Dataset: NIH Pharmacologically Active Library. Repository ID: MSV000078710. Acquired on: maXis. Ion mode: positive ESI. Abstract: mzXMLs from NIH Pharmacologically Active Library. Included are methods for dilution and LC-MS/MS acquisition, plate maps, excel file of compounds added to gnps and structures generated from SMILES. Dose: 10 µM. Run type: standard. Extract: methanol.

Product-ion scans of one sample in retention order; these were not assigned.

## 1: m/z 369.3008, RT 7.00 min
[369.2986,100]  [120.0844,37]  [275.7834,32]  [324.3127,28]  [184.1112,26]
[311.2146,26]  [269.9740,25]  [291.2139,22]  [161.1358,21]  [272.1859,21]

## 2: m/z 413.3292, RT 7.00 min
[147.1166,100]  [203.1825,56]  [287.0330,51]  [209.0314,50]  [222.1274,44]
[323.3385,41]  [346.1339,41]  [280.1668,40]  [116.9470,35]  [397.3121,34]

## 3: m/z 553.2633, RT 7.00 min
[553.2551,100]  [419.1864,24]  [392.2267,13]  [455.1162,13]  [503.3192,12]
[215.0332,11]  [325.3134,10]  [227.0338,10]  [128.9578,10]  [270.9166,9]

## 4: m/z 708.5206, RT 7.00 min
[439.1950,100]  [495.2690,91]  [551.3217,69]  [607.3860,46]  [663.4390,35]
[552.3375,33]  [440.2063,30]  [327.0892,29]  [383.1401,27]  [508.3102,26]

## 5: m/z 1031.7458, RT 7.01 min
[369.2975,100]  [685.4339,27]  [370.2991,20]  [370.2677,18]  [371.2701,17]
[214.9136,16]  [686.4443,16]  [367.1499,13]  [229.0716,13]  [553.2596,13]

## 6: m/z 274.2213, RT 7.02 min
[258.1851,100]  [259.1919,77]  [244.1696,22]  [260.1961,10]  [245.1762,8]
[230.1524,8]  [242.1583,6]  [214.1206,5]  [119.0744,5]  [217.1401,5]

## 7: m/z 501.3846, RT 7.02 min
[316.8540,100]  [435.2707,100]  [457.4159,98]  [322.8768,96]  [416.1398,96]
[123.1218,94]  [158.9728,94]  [261.0396,94]  [161.1383,90]  [499.3528,90]

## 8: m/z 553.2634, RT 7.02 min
[553.2564,100]  [419.1857,41]  [551.3276,18]  [116.0554,18]  [185.1252,16]
[542.3544,16]  [305.2011,15]  [477.2757,15]  [184.8897,14]  [549.2593,14]

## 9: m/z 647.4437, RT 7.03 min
[647.4349,100]  [603.3792,31]  [130.1584,27]  [645.3975,27]  [345.0311,23]
[611.7238,22]  [289.1388,22]  [311.0389,22]  [98.9435,20]  [428.7429,20]

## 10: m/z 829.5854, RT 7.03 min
[755.5010,100]  [756.5027,100]  [685.4175,93]  [243.1346,78]  [757.4933,63]
[165.1523,59]  [169.0836,56]  [425.8137,54]  [686.4456,54]  [165.1343,53]

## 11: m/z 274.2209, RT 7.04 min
[258.1848,100]  [259.1875,57]  [244.1682,33]  [230.1506,24]  [261.1551,17]
[247.1198,16]  [126.1323,15]  [272.2121,15]  [136.0570,15]  [207.8644,14]

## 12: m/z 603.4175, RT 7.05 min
[601.3270,100]  [474.3492,72]  [492.3632,70]  [408.7990,67]  [181.0558,62]
[301.9135,62]  [463.1714,61]  [388.7926,59]  [561.4816,59]  [597.3705,59]

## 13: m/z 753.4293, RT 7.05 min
[686.4437,100]  [685.4258,61]  [710.3735,61]  [687.4193,49]  [687.4312,41]
[711.3618,41]  [342.1605,35]  [351.7173,31]  [610.2326,31]  [370.2296,30]

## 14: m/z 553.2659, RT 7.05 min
[553.2589,100]  [551.3387,62]  [317.1797,52]  [357.1542,48]  [422.7632,47]
[477.2472,43]  [539.8399,40]  [551.6262,40]  [394.0888,37]  [507.8787,37]

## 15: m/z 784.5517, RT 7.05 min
[122.0964,100]  [685.4570,25]  [607.3741,20]  [242.8520,17]  [124.0830,17]
[608.3903,17]  [686.4580,16]  [107.0682,15]  [419.8341,15]  [495.2512,15]

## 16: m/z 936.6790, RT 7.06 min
[685.4387,100]  [274.2103,69]  [727.5109,54]  [271.1852,51]  [686.4282,51]
[270.2287,48]  [458.3439,47]  [510.8478,46]  [176.1406,45]  [646.1454,44]

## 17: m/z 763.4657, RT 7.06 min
[685.4305,100]  [686.4369,30]  [145.0985,23]  [359.8788,21]  [665.3027,20]
[187.9275,20]  [608.2529,19]  [255.0670,19]  [370.8770,19]  [217.0866,18]

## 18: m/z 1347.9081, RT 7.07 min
[685.4351,100]  [686.4379,41]  [687.4406,12]

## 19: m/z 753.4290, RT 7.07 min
[685.4344,100]  [686.4421,85]  [709.3600,83]  [711.3748,55]  [751.4927,45]
[710.3535,41]  [710.3896,38]  [282.0757,34]  [703.4586,30]  [115.0778,28]

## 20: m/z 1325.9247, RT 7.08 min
[551.3317,100]  [663.4540,95]  [607.3869,79]  [495.2682,77]  [664.4503,59]
[552.3333,49]  [608.3879,40]  [439.1959,38]  [665.4713,24]  [685.4420,21]

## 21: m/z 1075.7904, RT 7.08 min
[413.3204,100]  [685.4330,77]  [415.3342,32]  [686.4272,27]  [687.4406,24]
[352.3902,23]  [288.7872,22]  [382.8004,22]  [414.3299,22]  [415.2069,22]

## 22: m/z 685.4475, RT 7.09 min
[496.2570,100]  [552.3342,93]  [497.2802,84]  [498.2661,74]  [441.2029,64]

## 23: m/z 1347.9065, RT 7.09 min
[685.4349,100]  [686.4377,45]  [687.4419,17]  [688.4434,3]

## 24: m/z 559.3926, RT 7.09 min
[525.6329,100]  [441.2963,90]  [102.9649,82]  [557.6506,78]  [339.6551,77]
[161.1309,73]  [163.1380,73]  [399.6804,73]  [517.3609,73]  [270.1803,65]

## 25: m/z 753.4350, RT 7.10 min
[685.4379,100]  [686.4385,54]  [711.3718,33]  [709.3817,30]  [712.3823,28]
[247.1329,24]  [694.0120,24]  [358.7177,24]  [612.4141,24]  [439.2125,23]

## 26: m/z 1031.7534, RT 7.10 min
[369.2975,100]  [370.2969,31]  [371.3073,10]  [369.2326,8]  [685.4236,8]
[49.0616,7]  [686.4718,7]  [325.8955,7]  [374.3030,7]  [218.2646,6]

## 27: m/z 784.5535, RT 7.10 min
[122.0973,100]  [107.0736,39]  [439.2064,38]  [123.0918,35]  [125.0886,29]
[685.4334,26]  [114.8879,24]  [184.8953,24]  [385.7932,23]  [686.4477,23]

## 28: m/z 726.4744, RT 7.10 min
[685.4348,100]  [686.4385,50]  [687.4387,14]  [688.4425,4]

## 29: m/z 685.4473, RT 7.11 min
[440.1960,100]  [496.2780,63]  [497.2808,57]

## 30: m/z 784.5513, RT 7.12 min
[123.0960,100]  [122.0970,62]  [107.0709,45]  [495.2655,40]  [452.8007,25]
[496.2742,25]  [685.4276,25]  [570.7164,23]  [325.2666,21]  [398.1669,21]

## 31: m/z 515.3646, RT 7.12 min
[266.1516,100]  [194.0613,94]  [218.0586,94]  [391.1749,90]  [153.0885,88]
[308.2058,86]  [408.1639,86]  [226.9228,84]  [227.0637,82]  [147.0785,80]

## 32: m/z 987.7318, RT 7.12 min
[325.2710,100]  [685.4455,79]  [686.4411,29]  [326.2730,18]  [311.1864,10]
[334.1167,9]  [324.3304,8]  [347.2900,8]  [352.7487,8]  [686.6223,8]

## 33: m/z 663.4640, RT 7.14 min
[495.2646,100]  [551.3271,69]  [439.2014,64]  [383.1403,60]  [496.2679,32]
[440.2049,26]  [327.0760,24]  [552.3326,23]  [607.3844,17]  [384.1436,11]

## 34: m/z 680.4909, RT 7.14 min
[495.2653,100]  [439.2015,58]  [551.3239,53]  [607.3838,51]  [383.1397,42]
[552.3259,24]  [496.2655,23]  [440.2084,20]  [608.3963,19]  [327.0798,16]

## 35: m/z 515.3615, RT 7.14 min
[515.3552,100]  [302.1942,26]  [166.9039,24]  [350.1333,24]  [225.0588,23]
[222.8636,23]  [492.8498,19]  [312.0789,19]  [151.0735,18]  [213.1142,18]

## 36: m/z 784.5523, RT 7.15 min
[122.0966,100]  [124.0913,16]  [495.2648,16]  [123.0981,15]  [551.3179,10]
[439.2026,10]  [608.4016,9]  [57.0436,9]  [685.4371,9]  [107.0766,8]

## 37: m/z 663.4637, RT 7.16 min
[439.2031,100]  [495.2640,89]  [383.1409,88]  [551.3298,41]  [327.0786,39]
[496.2678,36]  [440.2071,31]  [384.1448,19]  [307.1100,10]  [552.3285,9]

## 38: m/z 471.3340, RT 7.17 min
[471.3293,100]  [320.9380,21]  [320.1932,19]  [201.0519,18]  [163.0972,17]
[181.0053,17]  [351.2366,16]  [129.9247,15]  [360.1778,15]  [381.2094,15]

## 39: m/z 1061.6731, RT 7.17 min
[399.2092,100]  [686.4321,24]  [243.0758,24]  [400.2126,21]  [397.2777,21]
[401.2477,20]  [227.2018,17]  [551.2766,15]  [400.2985,15]  [761.6979,14]

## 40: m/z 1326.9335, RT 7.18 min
[495.2622,100]  [663.4487,88]  [551.3280,67]  [607.3905,55]  [664.4589,53]
[439.2047,40]  [552.3310,34]  [608.3860,34]  [665.4491,25]  [608.3918,23]

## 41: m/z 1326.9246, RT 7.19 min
[663.4496,100]  [495.2617,89]  [551.3238,87]  [607.3912,85]  [664.4536,43]
[552.3369,35]  [608.3979,26]  [687.4401,18]  [496.2594,18]  [686.4326,15]

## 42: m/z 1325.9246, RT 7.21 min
[551.3314,100]  [607.3899,74]  [495.2628,50]  [663.4505,48]  [664.4568,37]
[552.3338,37]  [496.2657,33]  [608.3930,23]  [665.4553,19]  [609.3947,13]

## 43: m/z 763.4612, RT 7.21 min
[685.4405,100]  [686.4330,53]  [495.2662,24]  [115.0136,22]  [685.1260,19]
[102.0901,19]  [462.0545,18]  [191.1389,17]  [610.0118,17]  [442.0736,16]

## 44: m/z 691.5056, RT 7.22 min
[688.4443,100]  [162.1022,16]  [687.4289,15]  [363.1828,14]  [464.2003,13]
[479.2386,13]  [551.3162,11]  [689.9010,11]  [590.7397,11]  [98.9534,11]

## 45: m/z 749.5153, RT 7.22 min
[685.4275,100]  [686.4323,55]  [709.3745,54]  [711.3790,54]  [694.3500,50]
[609.8398,45]  [441.1618,41]  [703.3804,40]  [516.8667,37]  [552.3420,37]

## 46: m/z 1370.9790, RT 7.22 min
[663.4526,100]  [607.3905,81]  [664.4600,68]  [708.5131,38]  [495.2625,33]
[552.3294,32]  [551.3362,29]  [665.4432,24]  [608.4026,24]  [559.1359,17]

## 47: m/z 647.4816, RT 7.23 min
[561.3890,100]  [164.0668,86]  [308.3137,76]  [317.3322,76]  [514.9135,73]
[184.8865,67]  [221.1552,67]  [493.3308,65]  [525.4628,65]  [555.3956,65]

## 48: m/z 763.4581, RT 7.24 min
[685.4285,100]  [686.4383,76]  [760.1703,26]  [493.3131,26]  [593.3350,26]
[763.4609,25]  [634.0804,25]  [360.0034,24]  [430.7932,24]  [495.2545,23]

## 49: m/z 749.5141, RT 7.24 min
[685.4384,100]  [686.4262,73]  [709.3849,71]  [711.3830,61]  [749.5044,58]
[710.3926,56]  [664.4509,28]  [691.8937,28]  [175.9584,25]  [490.3382,25]

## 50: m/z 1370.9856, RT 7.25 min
[663.4509,100]  [607.3871,68]  [495.2653,46]  [551.3255,40]  [664.4503,30]
[608.3989,28]  [708.5076,25]  [685.4335,24]  [1131.0117,18]  [684.9171,17]

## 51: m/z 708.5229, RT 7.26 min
[495.2651,100]  [439.2039,86]  [705.4708,44]  [551.3211,37]  [496.2696,32]
[440.2056,25]  [706.4822,20]  [607.3903,19]  [383.1383,14]  [441.2045,13]

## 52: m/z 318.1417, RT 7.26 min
[141.0227,100]  [161.0977,67]  [142.0294,63]  [114.0100,61]  [133.0970,34]
[140.9994,33]  [178.1250,31]  [120.0798,31]  [148.1204,30]  [146.0730,29]

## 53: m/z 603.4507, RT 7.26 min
[165.9920,100]  [243.9542,86]  [184.8867,81]  [273.8922,75]  [393.2002,75]
[517.3867,74]  [163.1045,68]  [201.1051,68]  [378.1836,68]  [554.4811,68]

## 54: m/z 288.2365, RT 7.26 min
[272.1973,100]  [258.1839,50]  [217.1393,34]  [159.0027,29]  [286.1949,27]
[263.1497,26]  [186.1255,23]  [243.1653,23]  [273.2046,23]  [158.0980,20]

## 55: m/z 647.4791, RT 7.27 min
[309.1389,100]  [470.2528,85]  [612.9198,85]  [560.3124,81]  [528.4048,78]
[605.4481,71]  [162.0413,69]  [235.0377,69]  [344.2178,69]  [480.2538,69]

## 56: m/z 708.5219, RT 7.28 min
[551.3228,100]  [495.2643,95]  [607.3840,84]  [440.2100,71]  [705.4688,68]
[553.3409,58]  [608.3953,58]  [663.4376,51]  [439.2014,50]  [552.3299,49]

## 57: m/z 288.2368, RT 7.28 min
[272.1996,100]  [273.2059,69]  [258.1804,34]  [230.1546,21]  [274.2052,20]
[211.8576,17]  [184.1155,15]  [92.9109,15]  [216.1465,15]  [256.1808,15]

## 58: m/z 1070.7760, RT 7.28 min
[685.4313,100]  [686.4329,71]  [250.1754,69]  [221.1696,24]  [687.4423,21]
[726.4752,18]  [685.3339,17]  [411.3395,17]  [266.1686,16]  [413.3224,15]

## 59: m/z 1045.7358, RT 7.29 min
[383.2758,100]  [685.4250,71]  [551.3382,52]  [663.4616,37]  [552.3257,34]
[691.9173,32]  [607.3842,31]  [495.2718,30]  [383.3221,29]  [385.2734,29]

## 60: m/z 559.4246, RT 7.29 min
[400.2686,100]  [238.1328,96]  [73.9498,91]  [144.0766,87]  [217.0895,87]
[463.2871,87]  [545.4591,85]  [527.0060,83]  [184.8922,77]  [374.0652,77]

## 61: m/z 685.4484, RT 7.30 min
[497.2722,100]  [440.2076,88]

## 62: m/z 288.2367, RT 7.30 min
[272.2003,100]  [273.2042,50]  [258.1846,39]  [257.1777,20]  [174.0933,17]
[186.8842,15]  [245.1680,15]  [216.1399,14]  [134.0910,13]  [218.2439,12]

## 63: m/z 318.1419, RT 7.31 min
[114.0100,100]  [141.0196,72]  [143.0208,49]  [161.0960,36]  [142.0212,35]
[133.1069,23]  [128.0599,23]  [151.0197,21]  [313.1981,21]  [179.1251,21]

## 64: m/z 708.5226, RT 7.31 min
[607.3858,100]  [608.3887,71]  [495.2640,65]  [551.3170,61]  [439.2032,53]
[383.1494,52]  [496.2722,45]  [664.4588,19]  [663.4573,18]  [450.8041,16]

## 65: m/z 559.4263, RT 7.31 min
[151.1469,100]  [225.1723,96]  [319.1790,94]  [189.0946,91]  [466.2871,85]
[132.1003,83]  [445.0963,83]  [413.4202,78]  [461.0885,78]  [229.2011,76]

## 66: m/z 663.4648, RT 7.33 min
[495.2648,100]  [439.2022,67]  [383.1397,52]  [551.3271,51]  [496.2673,34]
[327.0775,27]  [552.3302,23]  [440.2031,17]  [607.3900,16]  [384.1398,14]

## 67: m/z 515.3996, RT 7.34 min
[221.2234,100]  [144.0791,94]  [97.0618,91]  [409.2983,86]  [95.0080,78]
[143.0158,76]  [159.1409,75]  [398.2207,65]  [415.0117,65]  [95.0857,64]

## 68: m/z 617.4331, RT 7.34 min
[617.4274,100]  [476.3629,22]  [197.9902,21]  [331.3284,21]  [237.1542,19]
[598.3734,18]  [119.0918,18]  [495.2914,17]  [518.4561,17]  [472.2580,16]

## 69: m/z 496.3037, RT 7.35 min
[226.1166,100]  [442.9565,98]  [274.7921,91]  [385.2880,91]  [307.1230,89]
[314.2832,89]  [170.0864,85]  [394.3297,76]  [419.2346,76]  [494.2106,76]

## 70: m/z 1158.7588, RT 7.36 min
[496.2911,100]  [685.4326,91]  [686.4357,46]  [497.2978,44]  [687.4396,10]
[498.2969,6]  [474.3067,5]  [158.9600,4]  [688.4407,4]  [496.2014,3]

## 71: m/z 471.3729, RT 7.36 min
[362.1841,100]  [306.1268,63]  [250.0615,57]  [363.1847,16]  [209.0281,11]
[230.9244,11]  [140.8931,11]  [279.9464,11]  [233.0373,10]  [291.1250,10]

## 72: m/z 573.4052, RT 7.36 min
[120.0754,100]  [107.9658,92]  [228.9356,90]  [521.0283,87]  [546.5704,87]
[244.1749,83]  [424.3154,81]  [289.1722,79]  [184.8867,77]  [239.1411,77]

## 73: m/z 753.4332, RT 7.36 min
[685.4272,100]  [711.3697,95]  [686.4217,71]  [712.3833,41]  [94.0683,35]
[709.3865,35]  [710.3766,30]  [398.3951,24]  [655.3142,24]  [696.3271,24]

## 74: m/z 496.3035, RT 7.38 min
[496.2966,100]  [493.3175,21]  [451.3543,20]  [378.1721,20]  [350.2408,16]
[133.0626,16]  [312.1875,15]  [175.1119,15]  [131.0909,14]  [312.8419,14]

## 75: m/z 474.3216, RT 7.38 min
[362.1838,100]  [250.0596,70]  [306.1319,46]  [251.0683,37]  [308.1355,37]
[472.3664,33]  [418.2555,32]  [307.1266,28]  [471.3623,26]  [156.0278,25]

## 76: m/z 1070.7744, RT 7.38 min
[685.4304,100]  [686.4401,37]  [221.1696,22]  [250.1780,20]  [687.4392,15]
[266.1696,10]  [236.1543,10]  [164.1076,6]  [685.5205,6]  [413.3184,6]

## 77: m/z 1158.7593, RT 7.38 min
[685.4353,100]  [496.2945,71]  [686.4456,47]  [497.3007,23]  [498.3080,14]
[687.4135,14]  [497.0910,10]  [687.4482,10]  [404.7447,9]  [417.3176,9]

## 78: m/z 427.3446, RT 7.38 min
[427.3389,100]  [131.0681,31]  [123.0795,26]  [311.2949,23]  [216.1668,23]
[273.1385,22]  [398.3357,22]  [121.1006,21]  [128.9599,21]  [424.3166,19]

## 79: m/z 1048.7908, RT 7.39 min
[383.3089,100]  [663.4525,59]  [551.3218,55]  [607.3862,49]  [495.2626,38]
[384.3120,32]  [440.2043,25]  [685.4387,23]  [609.4008,22]  [386.3101,20]

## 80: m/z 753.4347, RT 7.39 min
[685.4345,100]  [686.4366,81]  [711.3728,70]  [709.3793,55]  [710.3685,51]
[695.3498,27]  [94.0636,25]  [692.3826,23]  [693.3452,22]  [330.8863,22]

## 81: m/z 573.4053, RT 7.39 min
[573.3999,100]  [229.2008,43]  [97.0990,40]  [129.9790,39]  [474.2841,38]
[99.0780,33]  [189.1655,33]  [256.8406,33]  [347.1635,33]  [346.8780,32]

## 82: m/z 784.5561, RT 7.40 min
[122.0969,100]  [124.0864,26]  [495.2654,17]  [123.0958,16]  [107.0719,13]
[607.4084,11]  [685.4456,10]  [125.0851,10]  [452.8055,9]  [439.2054,9]

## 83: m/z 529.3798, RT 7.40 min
[193.1504,100]  [526.8336,88]  [189.1687,85]  [184.8899,83]  [512.1859,78]
[482.7663,76]  [289.2137,73]  [251.1792,71]  [331.1551,66]  [158.1109,59]

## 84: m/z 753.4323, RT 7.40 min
[685.4362,100]  [686.4367,87]  [711.3802,51]  [710.3801,37]  [709.3742,30]
[663.4472,28]  [712.3985,28]  [94.0650,28]  [685.5160,18]  [693.3320,18]

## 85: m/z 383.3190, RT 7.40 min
[383.3170,100]  [203.0777,32]  [96.0880,28]  [228.9362,27]  [349.0544,27]
[273.1523,25]  [205.0138,25]  [144.9910,23]  [324.1337,22]  [186.0093,19]

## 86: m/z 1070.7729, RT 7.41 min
[685.4310,100]  [406.3257,44]  [202.8963,40]  [686.4291,36]  [405.3385,35]
[266.1746,34]  [685.2521,32]  [406.2470,31]  [251.1950,29]  [358.3032,29]

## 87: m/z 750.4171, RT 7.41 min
[709.3760,100]  [685.4324,96]  [711.3821,74]  [710.3854,58]  [686.4374,41]
[693.3452,21]  [691.3928,19]  [495.2664,19]  [691.9005,17]  [252.8759,16]

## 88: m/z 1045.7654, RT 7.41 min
[383.3099,100]  [685.4352,69]  [383.2189,51]  [686.4352,31]  [384.2334,22]
[384.3192,21]  [385.2964,19]  [385.3173,17]  [692.9103,17]  [551.3241,17]

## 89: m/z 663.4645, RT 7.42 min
[495.2658,100]  [439.2034,83]  [383.1405,78]  [551.3281,45]  [327.0777,42]
[496.2681,36]  [440.2064,28]  [384.1444,18]  [552.3308,18]  [607.3924,13]

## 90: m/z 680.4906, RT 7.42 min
[495.2636,100]  [439.2037,83]  [551.3270,80]  [607.3898,47]  [383.1396,35]
[496.2724,24]  [608.3969,23]  [552.3307,23]  [440.2068,22]  [663.4532,14]

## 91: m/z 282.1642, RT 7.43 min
[226.0956,100]  [107.0458,43]  [120.0576,37]  [197.1289,26]  [176.1040,25]
[90.9836,23]  [208.1060,23]  [181.0817,23]  [250.0953,23]  [155.0725,22]

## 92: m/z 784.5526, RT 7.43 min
[122.0972,100]  [123.0956,25]  [551.3307,16]  [495.2684,15]  [107.0724,13]
[452.3058,12]  [607.3802,11]  [124.0867,11]  [685.4286,9]  [608.3860,8]

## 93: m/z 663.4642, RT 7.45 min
[383.1404,100]  [495.2652,95]  [439.2024,88]  [327.0787,50]  [551.3284,36]
[496.2685,32]  [440.2052,26]  [384.1433,21]  [552.3303,20]  [251.0471,14]

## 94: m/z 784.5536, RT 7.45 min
[122.0965,100]  [123.0939,34]  [607.3867,17]  [124.0876,15]  [125.0885,11]
[685.4310,10]  [686.4344,9]  [439.2003,8]  [551.3344,8]  [107.0754,8]

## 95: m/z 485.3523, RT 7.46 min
[485.3480,100]  [130.1585,22]  [300.2218,18]  [186.1367,16]  [304.2146,16]
[355.8132,16]  [350.1891,16]  [396.1624,15]  [483.2602,15]  [236.0278,15]

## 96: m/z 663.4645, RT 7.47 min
[495.2651,100]  [439.2033,71]  [383.1414,55]  [327.0786,34]  [551.3271,30]
[496.2677,27]  [440.2045,21]  [384.1431,19]  [552.3326,13]  [607.3928,11]

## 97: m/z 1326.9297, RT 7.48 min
[495.2658,100]  [607.3911,84]  [551.3251,70]  [663.4520,64]  [664.4570,51]
[552.3281,43]  [608.3900,36]  [496.2650,31]  [439.1972,24]  [665.4579,15]

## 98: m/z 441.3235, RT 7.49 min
[352.6762,100]  [441.3214,66]  [353.1788,48]  [191.1435,43]  [403.2079,43]
[324.6503,39]  [291.0779,33]  [421.1691,33]  [354.1552,31]  [109.1043,30]

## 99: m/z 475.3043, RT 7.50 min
[251.0450,100]  [307.1108,83]  [363.1684,54]  [252.0519,38]  [308.1155,24]
[364.1735,22]  [175.0182,20]  [321.1660,15]  [121.0130,14]  [280.1634,14]

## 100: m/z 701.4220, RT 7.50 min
[699.4731,100]  [356.1923,43]  [343.9561,40]  [674.9431,39]  [385.1479,38]
[491.1411,37]  [359.0905,36]  [457.2073,36]  [101.0571,35]  [212.0288,35]

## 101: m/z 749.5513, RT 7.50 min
[709.3785,100]  [710.3855,91]  [749.5400,76]  [685.4335,34]  [711.3876,28]
[686.4483,26]  [693.3461,26]  [695.3549,23]  [487.1790,22]  [694.3494,18]

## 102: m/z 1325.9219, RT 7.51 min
[663.4552,100]  [607.3896,70]  [551.3298,65]  [495.2633,52]  [664.4568,46]
[608.3917,41]  [496.2680,35]  [552.3284,33]  [609.3976,13]  [665.4580,12]

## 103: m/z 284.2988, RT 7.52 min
[284.2954,100]  [185.1206,29]  [208.8902,28]  [116.1118,25]  [211.1226,24]
[116.9684,23]  [115.9675,22]  [170.1021,21]  [106.0635,21]  [231.8692,21]

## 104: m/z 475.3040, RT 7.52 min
[251.0459,100]  [307.1082,48]  [363.1693,34]  [252.0511,34]  [308.1135,13]
[364.1848,11]  [175.0177,11]  [250.8729,7]  [309.1134,7]  [154.0330,6]

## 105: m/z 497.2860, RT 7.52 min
[441.2140,100]  [388.1903,50]  [235.0349,47]  [147.1170,46]  [318.7912,46]
[331.1050,46]  [385.1553,45]  [477.5538,44]  [259.1200,43]  [442.2141,41]

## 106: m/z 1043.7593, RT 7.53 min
[685.4328,100]  [686.4352,64]  [385.2367,22]  [687.4290,15]  [386.2218,9]
[380.3040,8]  [383.2706,7]  [381.1856,6]  [195.8286,6]  [382.2861,6]

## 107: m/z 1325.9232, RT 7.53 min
[607.3870,100]  [551.3271,85]  [663.4496,84]  [495.2615,68]  [552.3308,38]
[664.4609,30]  [496.2720,29]  [608.3970,27]  [665.4533,20]  [609.4006,18]

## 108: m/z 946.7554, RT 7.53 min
[495.2620,100]  [552.3310,67]  [285.1977,65]  [419.2323,62]  [607.3884,57]
[307.1032,52]  [363.1706,51]  [551.3239,51]  [475.2882,50]  [519.2559,47]

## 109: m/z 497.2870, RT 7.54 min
[441.2131,100]  [495.2497,33]  [385.1472,22]  [388.1803,21]  [197.0864,18]
[377.9241,18]  [452.1013,16]  [442.2154,15]  [289.2060,15]  [422.7424,15]

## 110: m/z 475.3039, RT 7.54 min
[251.0456,100]  [307.1078,47]  [363.1684,45]  [252.0496,17]  [308.1116,14]
[401.2299,10]  [289.0927,9]  [364.1692,8]  [153.0693,8]  [175.0176,5]

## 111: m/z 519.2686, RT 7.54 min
[479.2664,100]  [480.2729,37]  [504.2293,16]  [439.2611,15]  [479.0462,14]
[108.1396,14]  [341.9026,13]  [157.9328,13]  [263.1431,13]  [363.1738,13]

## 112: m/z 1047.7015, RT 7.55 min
[685.4321,100]  [686.4350,90]  [385.2319,28]  [687.4323,22]  [384.2784,18]
[385.1525,18]  [383.2702,17]  [385.2995,17]  [389.2831,17]  [386.2503,15]

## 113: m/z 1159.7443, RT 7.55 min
[685.4304,100]  [686.4360,56]  [497.2758,35]  [687.4279,13]  [495.2493,9]
[498.2881,9]  [523.3886,7]  [519.2599,6]  [414.3505,6]  [495.3367,6]

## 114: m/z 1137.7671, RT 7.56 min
[479.2655,100]  [685.4333,49]  [607.3820,40]  [663.4541,39]  [480.2684,26]
[551.3263,26]  [608.3894,16]  [495.2640,15]  [664.4566,15]  [686.4433,12]

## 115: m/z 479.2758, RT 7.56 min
[251.0481,100]  [252.0493,81]  [307.1069,40]  [309.1127,32]  [175.0147,30]
[235.0381,30]  [368.1878,28]  [212.9950,26]  [438.1156,25]  [152.0633,24]

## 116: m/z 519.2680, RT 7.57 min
[479.2662,100]  [480.2702,23]  [481.2701,18]  [250.8352,17]  [251.0450,15]
[171.1161,15]  [272.1595,12]  [182.8979,12]  [471.1992,12]  [425.0789,11]

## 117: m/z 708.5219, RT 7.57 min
[495.2640,100]  [439.2021,65]  [551.3224,60]  [496.2718,44]  [663.4586,40]
[552.3324,38]  [607.3915,36]  [440.2068,34]  [383.1457,30]  [384.1474,22]

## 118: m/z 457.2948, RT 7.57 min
[401.2240,100]  [455.3318,64]  [289.0948,59]  [402.2241,55]  [143.0918,41]
[290.1092,40]  [298.9850,38]  [345.1600,37]  [139.0731,33]  [147.1412,30]
